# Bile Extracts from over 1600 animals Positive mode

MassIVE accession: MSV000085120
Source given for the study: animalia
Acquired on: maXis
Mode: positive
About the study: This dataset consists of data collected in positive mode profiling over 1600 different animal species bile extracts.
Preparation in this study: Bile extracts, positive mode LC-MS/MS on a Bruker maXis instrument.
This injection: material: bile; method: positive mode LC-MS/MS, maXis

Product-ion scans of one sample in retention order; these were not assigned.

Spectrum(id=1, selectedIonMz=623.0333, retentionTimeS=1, x=[623.0330,559.0221,558.0156,541.0062,540.0063,478.9850,477.9901,475.9928,457.9799,455.9858,416.9607,415.9730,413.9774,395.9596,393.9714,373.9650,353.9576,351.9583,333.9501,331.9530,329.9579,311.9469,290.9225,289.9401,287.9474,269.9372,125.9917], intensity=[91,4,30,11,100,5,39,23,6,21,5,14,15,6,25,6,5,8,5,12,4,5,5,8,4,5,4])

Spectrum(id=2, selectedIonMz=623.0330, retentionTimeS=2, x=[623.0328,558.0177,541.0104,540.0059,478.9877,477.9897,475.9926,457.9825,455.9884,415.9722,413.9734,395.9694,393.9706,391.9796,373.9633,351.9578,333.9488,331.9538,291.9361,289.9415,287.9486,274.9362,125.9920], intensity=[88,33,13,100,5,44,26,5,19,14,14,6,24,4,5,8,5,11,5,9,5,5,6])

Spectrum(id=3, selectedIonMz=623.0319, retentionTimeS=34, x=[623.0318,558.0189,541.0083,540.0068,478.9882,477.9897,475.9930,457.9849,455.9846,415.9723,413.9744,395.9640,393.9694,391.9763,373.9635,353.9547,352.9420,351.9629,333.9507,331.9547,329.9520,291.9346,289.9424,287.9477,274.9327], intensity=[88,30,13,100,5,40,22,7,18,19,17,6,21,5,6,6,5,10,5,15,5,5,6,6,5])

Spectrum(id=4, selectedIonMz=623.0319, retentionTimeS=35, x=[623.0327,558.0160,541.0052,540.0057,493.9970,478.9834,477.9878,475.9945,457.9772,455.9872,416.9543,415.9708,413.9797,395.9664,393.9688,353.9537,351.9562,331.9520,329.9540,292.9222,291.9406,290.9249,289.9421,287.9469,269.9383,125.9913], intensity=[92,33,13,100,4,6,39,23,6,22,5,15,17,5,24,6,11,15,6,4,5,5,9,5,6,5])

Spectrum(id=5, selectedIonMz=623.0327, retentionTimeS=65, x=[623.0323,559.0187,558.0172,541.0100,540.0062,478.9791,477.9895,475.9928,457.9878,455.9872,415.9713,413.9765,395.9656,393.9695,391.9750,373.9624,353.9572,351.9619,349.9645,333.9487,331.9547,329.9606,292.9230,290.9274,289.9436,287.9481,269.9362,125.9925], intensity=[92,5,33,12,100,5,41,23,8,22,14,16,7,26,4,5,7,9,5,6,14,5,5,5,8,5,5,5])

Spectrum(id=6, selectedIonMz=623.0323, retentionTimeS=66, x=[623.0316,559.0222,558.0176,541.0077,540.0062,478.9866,477.9888,475.9953,457.9833,455.9865,415.9740,413.9772,411.9779,395.9674,393.9698,373.9666,353.9560,351.9622,349.9653,333.9494,331.9529,329.9535,311.9476,291.9400,290.9284,289.9424,287.9473,269.9373], intensity=[89,6,39,14,100,6,38,22,8,24,16,17,5,5,24,4,6,10,4,6,14,4,4,6,5,10,5,4])

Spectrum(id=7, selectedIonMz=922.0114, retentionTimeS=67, x=[922.0140,790.8900,790.0184,789.9042,678.9774,677.9743,574.7321,463.1239,337.1559,301.1411], intensity=[100,1,2,1,1,1,1,1,1,3])

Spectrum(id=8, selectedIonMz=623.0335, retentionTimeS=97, x=[623.0336,559.0275,558.0190,541.0079,540.0056,478.9879,477.9893,475.9956,457.9843,455.9876,415.9721,413.9763,395.9677,393.9706,373.9651,353.9573,351.9590,333.9509,331.9523,329.9595,290.9297,289.9437,287.9476,269.9332], intensity=[93,4,32,12,100,5,42,24,7,22,15,13,5,24,5,5,11,5,15,4,5,9,5,5])

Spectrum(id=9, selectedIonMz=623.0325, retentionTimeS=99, x=[623.0323,558.0157,541.0066,540.0073,539.8873,478.9776,477.9895,475.9943,457.9842,455.9869,415.9716,413.9749,393.9717,373.9654,353.9565,351.9607,331.9523,291.9410,290.9296,289.9433,287.9467], intensity=[86,35,11,100,5,5,39,22,7,20,15,16,21,5,7,8,14,5,7,8,4])

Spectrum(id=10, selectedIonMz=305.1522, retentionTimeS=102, x=[305.1534,267.0847,247.1082,240.0755,229.0055,212.9836,205.1791,135.9969,109.0995], intensity=[100,5,5,5,6,5,5,6,10])

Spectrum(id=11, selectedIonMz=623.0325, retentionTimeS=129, x=[623.0318,559.0221,558.0184,541.0070,540.0070,478.9874,477.9874,475.9962,457.9821,455.9890,415.9726,413.9753,395.9603,393.9712,391.9779,353.9482,351.9604,349.9649,333.9495,331.9530,309.9550,291.9396,290.9258,289.9427,287.9463,125.9915], intensity=[87,6,36,13,100,5,40,27,6,26,13,16,5,23,5,5,11,6,5,14,5,6,5,6,5,4])

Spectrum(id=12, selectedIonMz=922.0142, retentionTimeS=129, x=[922.0106,791.9672,789.9579,666.9601,310.0847,301.1486,301.1276,94.9992], intensity=[100,1,2,1,1,2,3,1])

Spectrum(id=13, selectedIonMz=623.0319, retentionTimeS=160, x=[623.0325,558.0157,541.0111,540.0054,477.9909,475.9944,457.9808,455.9889,415.9710,413.9754,393.9694,353.9554,351.9575,331.9521,291.9379,290.9278,289.9440], intensity=[92,27,10,100,35,19,5,20,13,16,19,6,6,14,4,4,9])

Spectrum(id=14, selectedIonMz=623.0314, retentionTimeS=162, x=[623.0320,558.0167,541.0078,540.0059,478.9957,477.9886,475.9939,457.9758,455.9879,415.9729,413.9763,395.9658,393.9709,373.9596,353.9502,351.9587,349.9713,333.9492,331.9504,311.9436,291.9383,290.9271,289.9421,287.9456,125.9912], intensity=[100,34,14,97,6,37,23,6,21,15,17,5,27,4,5,8,4,5,10,4,4,5,6,4,5])

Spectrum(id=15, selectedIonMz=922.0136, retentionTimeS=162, x=[922.0146,789.9747,726.0118,677.9268,677.8810,644.0090,622.0353,559.1194,481.5815,319.0948,303.0665,302.0778,301.1372,301.0687,301.0018,279.0945], intensity=[100,4,1,2,1,2,1,1,1,2,1,4,2,20,4,2])

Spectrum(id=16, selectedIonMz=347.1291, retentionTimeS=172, x=[347.1292,345.1953,334.1433,290.1265,289.1255,287.2146,271.1223,258.9597,258.0624,257.0896,244.1279,239.1421,231.1214,219.0231,215.0956,206.0825,202.0616,174.0219,140.0786,139.0315,132.0802,119.0514], intensity=[100,3,3,5,54,3,3,3,3,4,3,3,3,3,3,3,3,4,5,3,3,3])

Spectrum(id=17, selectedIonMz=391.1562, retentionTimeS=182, x=[391.1551,348.2257,335.1725,334.1524,333.1521,328.1063,311.1786,301.1304,298.1024,283.0578,270.0843,258.1792,257.0692,241.1185,228.1161,228.0680,215.0609,207.0935,205.0684,190.0978,184.9403,183.0730,178.0484,176.0826,173.1368,142.0524,140.0869,110.0714], intensity=[100,2,3,11,30,2,2,2,2,2,3,2,2,2,2,2,2,2,2,2,2,2,2,2,2,2,2,2])

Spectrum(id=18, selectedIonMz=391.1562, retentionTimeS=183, x=[391.1572,389.2341,389.1544,334.1512,333.4037,333.2255,333.1501,332.0886,331.1318,304.1457,302.1299,291.1120,281.1757,263.1327,259.0477,226.1103,226.0813,221.1087,217.1163,204.1417,199.0467,190.0659,184.1108,184.0763,175.1331,167.1289,149.0287,140.0732], intensity=[100,2,2,9,2,2,31,2,2,2,3,2,2,3,3,2,3,3,3,2,2,2,3,3,2,3,3,2])

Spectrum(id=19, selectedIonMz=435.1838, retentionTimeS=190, x=[435.1841,430.0619,417.1272,391.1377,379.1819,379.0606,378.1891,377.1768,293.1340,289.0996,270.1077,263.2018,261.1001,255.0617,240.1217,231.0550,223.0571,221.1013,214.0748,185.0715,184.0749,157.0757,157.0522,130.0853,130.0716,126.0994,110.0723,95.0842], intensity=[100,2,2,3,2,2,7,38,3,3,3,2,3,2,3,2,2,3,3,3,3,3,3,3,2,3,6,3])

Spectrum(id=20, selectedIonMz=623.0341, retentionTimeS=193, x=[623.0326,559.0262,558.0174,541.0074,540.0061,478.9886,477.9877,475.9927,457.9829,455.9854,415.9736,413.9787,395.9646,393.9701,391.9749,373.9640,371.9667,353.9581,351.9561,349.9640,331.9539,329.9596,291.9413,290.9235,289.9427,287.9493,269.9380], intensity=[100,5,34,13,98,7,41,26,7,22,13,20,6,26,6,6,5,6,10,4,11,5,5,7,9,6,5])

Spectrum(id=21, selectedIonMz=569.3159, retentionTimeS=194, x=[569.3169,566.2670,538.0518,508.2227,489.3625,489.3242,478.2729,458.4594,445.1589,424.1070,420.1960,365.1448,358.2154,332.1794,332.1520,326.0666,307.1305,283.1432,272.0802,268.1549,199.1353,194.1375,192.0592,186.0785,184.0720,166.1274,126.0213,124.0588], intensity=[100,4,4,4,4,4,4,4,4,4,6,4,4,4,4,4,4,4,5,4,6,4,4,4,5,4,4,4])

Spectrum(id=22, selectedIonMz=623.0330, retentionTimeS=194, x=[623.0314,559.0223,558.0176,541.0084,540.0074,539.8936,478.9850,477.9870,475.9940,457.9837,455.9891,415.9716,413.9761,393.9695,373.9650,353.9547,351.9614,331.9526,329.9584,291.9415,290.9287,289.9453,287.9506,269.9403], intensity=[88,5,33,12,100,5,5,41,22,6,20,15,14,23,6,5,9,11,5,4,5,9,5,5])

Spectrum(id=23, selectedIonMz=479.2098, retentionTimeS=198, x=[479.2054,422.2177,421.2064,421.0729,407.0620,397.2214,365.1805,346.1095,343.2082,321.1518,302.1805,297.0959,296.0720,283.1641,267.1575,266.1795,255.1262,253.0816,224.1008,218.0925,210.0921,195.1059,188.1145,177.0650,168.0853,166.0442,137.0436,136.0765], intensity=[100,6,40,3,4,3,3,3,3,3,3,3,3,3,3,4,4,3,3,2,3,4,3,3,3,3,4,4])

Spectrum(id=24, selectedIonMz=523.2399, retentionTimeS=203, x=[505.2884,492.2464,466.2339,465.2358,429.0693,360.1508,355.1209,347.2206,347.1886,345.1939,344.1655,336.0988,332.2498,332.1409,317.1077,316.1988,269.1047,267.1118,255.1001,251.1032,243.0959,240.1024,194.0996,181.1009,180.0844,173.1372,110.0671,104.1066], intensity=[14,15,20,100,13,16,14,15,19,19,13,14,14,18,14,13,18,14,15,23,14,14,14,14,17,14,15,22])

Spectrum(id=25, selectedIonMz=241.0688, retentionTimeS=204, x=[237.1033,218.0934,217.0770,216.0767,208.0611,200.0833,199.0742,198.9610,198.0685,195.0932,193.0164,183.1074,183.0190,182.1225,180.1097,175.0915,172.0883,172.0399,170.0700,170.0265,162.0498,157.0702,145.0772,130.0680,108.0744,96.0928], intensity=[5,8,8,100,8,11,6,5,41,7,5,5,4,11,8,4,91,7,12,6,8,5,22,11,5,6])

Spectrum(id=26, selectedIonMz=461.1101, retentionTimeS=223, x=[438.1909,379.2092,367.1642,345.1218,297.1364,294.1387,286.0796,286.0672,285.0767,285.0205,283.0312,279.1132,277.0570,271.0933,265.0977,263.2071,257.0835,255.1160,239.1190,229.0737,213.1717,191.1248,189.1296,185.0996,173.0832,167.0422,127.0255,121.0651], intensity=[5,6,6,5,5,5,17,17,100,6,6,5,6,6,6,5,6,5,5,5,5,9,5,7,7,6,5,11])

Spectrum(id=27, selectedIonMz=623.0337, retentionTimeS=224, x=[623.0325,559.0190,558.0157,541.0078,540.0057,478.9921,477.9880,475.9918,457.9855,455.9887,415.9711,413.9762,395.9645,393.9687,373.9642,353.9532,352.9425,351.9628,349.9614,331.9502,291.9365,289.9441,287.9398,274.9369,269.9371,204.9734], intensity=[100,5,30,11,94,5,38,20,7,20,12,15,6,18,6,5,4,9,4,13,4,6,4,4,5,5])

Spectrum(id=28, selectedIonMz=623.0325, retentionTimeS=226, x=[623.0342,559.0270,558.0157,541.0087,540.0055,478.9873,477.9883,475.9931,457.9790,455.9878,415.9724,413.9779,395.9622,393.9716,373.9663,353.9538,352.9477,351.9602,349.9603,333.9529,331.9530,329.9597,292.9219,291.9367,290.9266,289.9445,125.9901], intensity=[100,4,33,15,94,4,39,22,6,22,12,15,4,22,4,5,5,13,5,4,15,4,5,4,5,8,4])

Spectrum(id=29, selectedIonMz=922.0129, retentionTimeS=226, x=[922.0106,798.9730,789.9923,657.9153,609.2929,587.2462,571.2359,558.2567,556.2267,556.1879,534.2390,512.2519,479.1154,445.1419,413.9522,409.2563,351.2267,351.0374,336.1075,307.2329,241.0449,222.0944,191.0956,174.0535], intensity=[100,2,3,2,2,2,2,2,3,3,2,2,2,2,2,2,2,2,2,2,2,2,1,2])

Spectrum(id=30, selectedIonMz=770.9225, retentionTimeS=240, x=[516.2816,515.2859,514.2831,498.2716,497.2756,496.2706,480.2624,479.2638,478.2607,461.2532,460.2505,353.2483,336.2402,335.2362], intensity=[5,16,57,9,31,100,4,18,53,9,26,11,6,20])

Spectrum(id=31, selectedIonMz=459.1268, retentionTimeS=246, x=[331.2060,318.2344,286.0600,285.0772,270.0815,269.0800,236.1079,213.0953,130.0718], intensity=[4,4,4,17,16,100,6,5,4])

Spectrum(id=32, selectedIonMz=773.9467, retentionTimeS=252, x=[516.2979,499.2899,498.2873,481.2807,480.2766,464.2675,463.2693,462.2658,338.2545,337.2520], intensity=[11,8,27,13,43,9,29,100,4,16])

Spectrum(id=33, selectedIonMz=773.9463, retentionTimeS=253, x=[516.2983,499.2902,498.2872,481.2798,480.2769,464.2670,463.2690,462.2664,338.2543,337.2513], intensity=[10,8,29,14,45,8,29,100,4,15])

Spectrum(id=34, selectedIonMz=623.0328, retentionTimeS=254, x=[623.0318,558.0175,541.0096,540.0069,539.8817,478.9782,477.9892,475.9943,457.9847,455.9879,415.9709,413.9795,393.9706,373.9627,353.9561,351.9617,333.9524,331.9528,290.9281,289.9424], intensity=[99,33,11,100,4,4,37,21,6,18,13,16,19,5,5,8,4,11,4,5])

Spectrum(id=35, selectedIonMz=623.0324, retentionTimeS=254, x=[623.0312,558.0176,541.0095,540.0066,478.9887,477.9896,475.9961,457.9837,455.9868,415.9711,413.9753,395.9682,393.9703,373.9658,352.9467,351.9608,333.9484,331.9527,291.9386,290.9295,289.9439,287.9467,269.9367,125.9916], intensity=[95,34,12,100,4,38,23,6,20,14,13,4,23,5,4,9,4,11,5,4,6,4,4,4])

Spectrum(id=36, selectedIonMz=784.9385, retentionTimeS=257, x=[540.2792,539.2842,538.2800,521.2702,520.2696,516.2984,502.2617,499.2921,498.2850,484.2430,482.2700,481.2809,480.2746,464.2686,463.2663,462.2678,413.2675,395.2505,338.2537,337.2513,319.2407,184.0728], intensity=[8,29,93,7,24,6,9,9,23,4,4,13,41,9,29,100,7,5,5,20,6,32])

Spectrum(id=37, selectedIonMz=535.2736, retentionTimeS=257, x=[520.2654,518.2192,502.2604,501.2120,500.2128,484.2488,481.2704,480.2759,464.2658,463.2688,462.2660,413.2660,395.2548,359.2311,338.2552,337.2511,319.2393,227.1795,227.1432,208.0643,148.0048,126.0228], intensity=[17,11,26,5,12,30,4,12,12,34,100,24,18,5,12,41,10,4,7,8,28,7])

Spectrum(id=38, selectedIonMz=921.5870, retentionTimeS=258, x=[538.2751,498.2899,481.2817,480.2755,464.2619,463.2695,462.2685,407.2921,406.2929,389.2755,388.2740,370.2736,353.2487,338.2582,337.2537], intensity=[6,19,12,38,9,32,100,9,21,6,5,6,9,5,17])

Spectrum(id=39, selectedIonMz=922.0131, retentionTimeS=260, x=[922.0144,791.0061,790.0125,789.9407,570.2383,560.2783,556.2493,555.2435,554.2563,554.2031,540.2471,539.2798,538.2845,499.2873,498.2863,481.2712,480.2615,463.2849,463.2418,462.2673,351.2654,337.2548,319.2426,315.1920,301.1512,293.2094,184.0712,157.1102], intensity=[100,2,2,2,2,3,2,2,7,2,2,3,8,2,4,4,9,4,2,16,2,3,3,2,3,2,2,2])

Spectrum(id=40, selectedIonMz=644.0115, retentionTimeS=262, x=[644.0121,641.3632,572.2598,556.2507,555.2516,554.2487,552.2243,538.2611,537.1819,481.2872,480.2767,473.1806,462.2692,397.1744,355.2618,337.2521,327.1481,281.1896,246.2376,230.0909,213.1226,208.0598,199.1409,184.0686,148.0059,144.1014,144.0625,120.0803], intensity=[9,8,22,14,41,100,17,6,9,15,8,8,14,6,12,15,6,6,8,7,8,7,7,22,8,21,7,7])

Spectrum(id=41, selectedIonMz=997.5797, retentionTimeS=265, x=[500.2892,499.2903,498.2863,496.2745,482.2833,481.2794,480.2762,465.2867,464.2811,462.2641,373.2685,355.2627,337.2480,309.2553], intensity=[10,31,100,7,11,21,66,14,47,6,5,11,5,6])

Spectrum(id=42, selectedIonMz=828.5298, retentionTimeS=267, x=[500.2912,499.2871,498.2858,482.2744,481.2762,480.2765,463.2674,462.2660,373.2707,356.2623,355.2628,338.2550,337.2523,310.2635,309.2562], intensity=[7,20,81,6,25,100,5,10,9,9,43,4,18,7,24])

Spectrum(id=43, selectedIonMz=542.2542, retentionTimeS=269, x=[542.2498,540.2379,536.2292,524.2342,506.1929,486.2153,480.2710,462.2651,355.2607,338.2552,337.2528,319.2330,310.2633,309.2614,245.1507,241.2001,227.1461,215.1758,211.1492,208.0650,207.1404,201.1485,187.1456,184.0768,147.1161,126.0212,105.0731,104.1095], intensity=[100,5,6,5,4,4,8,4,10,5,15,6,4,12,5,4,6,9,4,4,4,5,3,6,4,12,4,4])

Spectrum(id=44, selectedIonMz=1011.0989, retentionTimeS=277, x=[1000.6090,999.6072,524.2905,523.2877,522.2850,504.2776,502.2992,501.3064,500.3018,483.2930,482.2928,466.2798,465.2851,464.2821], intensity=[9,13,8,29,100,9,5,22,71,12,40,8,25,77])

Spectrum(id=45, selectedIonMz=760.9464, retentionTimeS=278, x=[524.2844,523.2882,522.2859,505.2770,504.2730,501.3009,500.3036,486.2619,483.2958,482.2942,466.2879,465.2845,464.2816,397.2702,339.2660,184.0741], intensity=[7,25,93,8,26,5,18,9,6,17,8,30,100,9,5,14])

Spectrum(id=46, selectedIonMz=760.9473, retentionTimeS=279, x=[524.2808,523.2875,522.2849,505.2808,504.2760,501.3052,500.2998,486.2662,482.2918,466.2814,465.2835,464.2812,397.2701,339.2701,184.0739], intensity=[6,23,100,6,26,5,14,7,16,10,30,97,10,7,14])

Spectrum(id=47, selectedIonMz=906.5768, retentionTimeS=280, x=[500.3032,483.2964,482.2913,466.2830,465.2855,464.2807,339.2670], intensity=[10,4,14,9,29,100,5])

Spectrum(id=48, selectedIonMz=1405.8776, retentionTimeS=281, x=[1001.6181,1000.6043,999.6007,502.3014,501.3048,500.3028,483.2959,482.2908,465.2839,464.2824], intensity=[12,23,43,9,29,100,10,38,15,45])

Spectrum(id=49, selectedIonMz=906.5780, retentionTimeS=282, x=[500.3049,483.2992,482.2885,466.2838,465.2845,464.2805,339.2723], intensity=[11,6,15,8,27,100,5])

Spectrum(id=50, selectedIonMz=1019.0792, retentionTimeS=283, x=[999.6091,544.2750,524.2878,523.2891,522.2850,504.2733,502.2998,501.3085,500.3046,483.2941,482.2921,466.2795,465.2855,464.2821,462.2621], intensity=[5,5,8,23,100,8,4,14,40,9,28,8,19,66,5])

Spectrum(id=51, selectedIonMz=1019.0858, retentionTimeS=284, x=[999.6064,544.2667,523.2857,522.2858,504.2687,501.3005,500.3037,483.2947,482.2939,466.2844,465.2830,464.2822,462.2701], intensity=[5,6,21,100,10,10,40,6,23,5,17,59,5])
